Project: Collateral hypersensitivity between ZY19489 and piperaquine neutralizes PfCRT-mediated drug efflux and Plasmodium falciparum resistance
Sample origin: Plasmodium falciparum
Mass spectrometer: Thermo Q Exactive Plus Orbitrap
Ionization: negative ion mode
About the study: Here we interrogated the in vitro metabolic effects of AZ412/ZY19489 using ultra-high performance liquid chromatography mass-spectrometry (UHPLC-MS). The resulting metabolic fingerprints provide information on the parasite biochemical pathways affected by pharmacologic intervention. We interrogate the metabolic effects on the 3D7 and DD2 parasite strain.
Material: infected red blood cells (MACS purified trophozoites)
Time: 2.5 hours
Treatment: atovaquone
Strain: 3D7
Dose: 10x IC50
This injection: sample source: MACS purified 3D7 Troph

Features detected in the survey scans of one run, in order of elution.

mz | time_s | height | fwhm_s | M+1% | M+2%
343.226 | 1183 | 8.2e4 | 12 | - | -
951.260 | 1183 | 7.2e4 | 6 | - | -
379.225 | 1183 | 7.1e4 | 11 | - | -
523.340 | 1183 | 6.8e4 | 5 | - | -
318.172 | 1183 | 6.4e4 | 8 | - | -
286.240 | 1183 | 6.0e4 | 16 | - | -
391.239 | 1183 | 5.9e4 | 6 | - | -
437.268 | 1183 | 5.8e4 | 13 | - | -
439.347 | 1183 | 5.6e4 | 3 | - | -
343.214 | 1183 | 5.5e4 | 5 | - | -
368.318 | 1183 | 5.5e4 | 5 | - | -
323.272 | 1183 | 8.4e4 | 7 | - | -
377.246 | 1183 | 7.4e4 | 69 | - | -
331.225 | 1183 | 7.4e4 | 7 | - | -
507.345 | 1183 | 6.2e4 | 4 | - | -
316.170 | 1184 | 1.9e5 | 6 | - | -
425.268 | 1184 | 1.3e5 | 44 | - | -
664.446 | 1184 | 9.8e4 | 4 | - | -
389.246 | 1184 | 9.8e4 | 9 | - | -
307.204 | 1184 | 9.2e4 | 9 | - | -
459.204 | 1184 | 3.7e5 | 6 | 24 | -
425.340 | 1184 | 3.4e5 | 9 | 30 | -
384.241 | 1184 | 3.1e5 | 7 | 20 | -
362.283 | 1184 | 2.3e5 | 6 | - | -
622.399 | 1184 | 2.1e5 | 5 | 37 | -
477.248 | 1184 | 1.9e5 | 5 | - | -
438.288 | 1184 | 1.3e5 | 10 | - | -
420.325 | 1184 | 1.1e5 | 6 | - | -
441.251 | 1184 | 1.0e5 | 4 | - | -
406.262 | 1184 | 9.3e4 | 15 | - | -
421.242 | 1184 | 8.4e4 | 3 | - | -
640.352 | 1184 | 7.6e4 | 5 | - | -
318.167 | 1184 | 7.5e4 | 4 | - | -
501.251 | 1184 | 6.8e4 | 3 | - | -
571.210 | 1184 | 6.8e4 | 3 | - | -
455.267 | 1184 | 6.7e4 | 3 | - | -
376.251 | 1184 | 6.7e4 | 5 | - | -
458.241 | 1184 | 6.5e4 | 3 | - | -
763.514 | 1184 | 6.4e4 | 3 | - | -
251.154 | 1185 | 4.7e5 | 5 | 14 | -
449.175 | 1185 | 2.7e5 | 5 | 29 | 31
276.198 | 1185 | 9.9e4 | 7 | - | -
669.166 | 1185 | 8.0e4 | 3 | - | -
503.244 | 1185 | 6.0e4 | 3 | - | -
318.185 | 1186 | 4.2e5 | 6 | 20 | 32
309.256 | 1186 | 7.9e4 | 9 | - | -
376.234 | 1186 | 7.5e4 | 6 | - | -
433.358 | 1186 | 7.0e4 | 5 | - | -
302.190 | 1186 | 6.1e4 | 3 | - | -
419.233 | 1186 | 6.0e4 | 7 | - | -
387.252 | 1186 | 5.9e4 | 11 | - | -
375.207 | 1186 | 5.8e4 | 4 | - | -
458.406 | 1186 | 1.3e5 | 10 | - | -
373.228 | 1186 | 1.2e5 | 6 | - | -
805.598 | 1186 | 8.8e4 | 3 | - | -
521.361 | 1186 | 8.1e4 | 6 | - | -
285.227 | 1186 | 7.7e4 | 6 | - | -
386.329 | 1186 | 7.6e4 | 5 | - | -
571.330 | 1186 | 6.9e4 | 2 | - | -
362.246 | 1186 | 6.7e4 | 7 | - | -
452.340 | 1186 | 6.4e4 | 2 | - | -
443.387 | 1186 | 6.3e4 | 5 | - | -
250.201 | 1186 | 6.2e4 | 3 | - | -
636.534 | 1186 | 6.0e4 | 3 | - | -
392.318 | 1186 | 5.8e4 | 5 | - | -
361.251 | 1186 | 5.8e4 | 10 | - | -
419.257 | 1186 | 5.7e4 | 7 | - | -
740.514 | 1187 | 5.6e5 | 5 | 43 | 13
621.524 | 1187 | 4.9e5 | 5 | 39 | -
609.524 | 1187 | 3.8e5 | 4 | 37 | -
290.177 | 1187 | 2.8e5 | 10 | - | -
291.161 | 1187 | 1.8e5 | 5 | - | -
607.508 | 1187 | 1.5e5 | 5 | - | -
368.257 | 1187 | 6.1e4 | 3 | - | -
542.481 | 1187 | 5.8e4 | 2 | - | -
277.145 | 1187 | 4.0e5 | 5 | - | -
653.623 | 1187 | 3.0e5 | 4 | 46 | -
611.540 | 1187 | 1.2e5 | 4 | - | -
597.524 | 1187 | 1.1e5 | 4 | - | -
350.283 | 1187 | 9.3e4 | 7 | - | -
595.508 | 1187 | 9.3e4 | 4 | - | -
306.185 | 1187 | 8.8e4 | 11 | - | -
445.322 | 1187 | 8.4e4 | 9 | - | -
304.170 | 1187 | 7.4e4 | 3 | - | -
680.598 | 1187 | 7.2e4 | 4 | - | -
593.529 | 1187 | 6.3e4 | 3 | - | -
422.296 | 1188 | 5.7e5 | 6 | 22 | -
457.403 | 1188 | 5.0e5 | 12 | - | -
439.356 | 1188 | 4.7e5 | 11 | - | -
408.311 | 1188 | 4.0e5 | 6 | 20 | -
403.275 | 1188 | 3.9e5 | 5 | 18 | 30
515.370 | 1188 | 3.2e5 | 7 | 25 | -
662.587 | 1188 | 1.8e5 | 5 | 40 | -
514.373 | 1188 | 1.7e5 | 6 | - | -
255.198 | 1188 | 1.4e5 | 9 | - | -
626.550 | 1188 | 9.8e4 | 6 | - | -
356.318 | 1188 | 8.9e4 | 14 | - | -
402.341 | 1188 | 8.5e4 | 7 | - | -
446.348 | 1188 | 8.2e4 | 3 | - | -
311.188 | 1188 | 7.9e4 | 2 | - | -
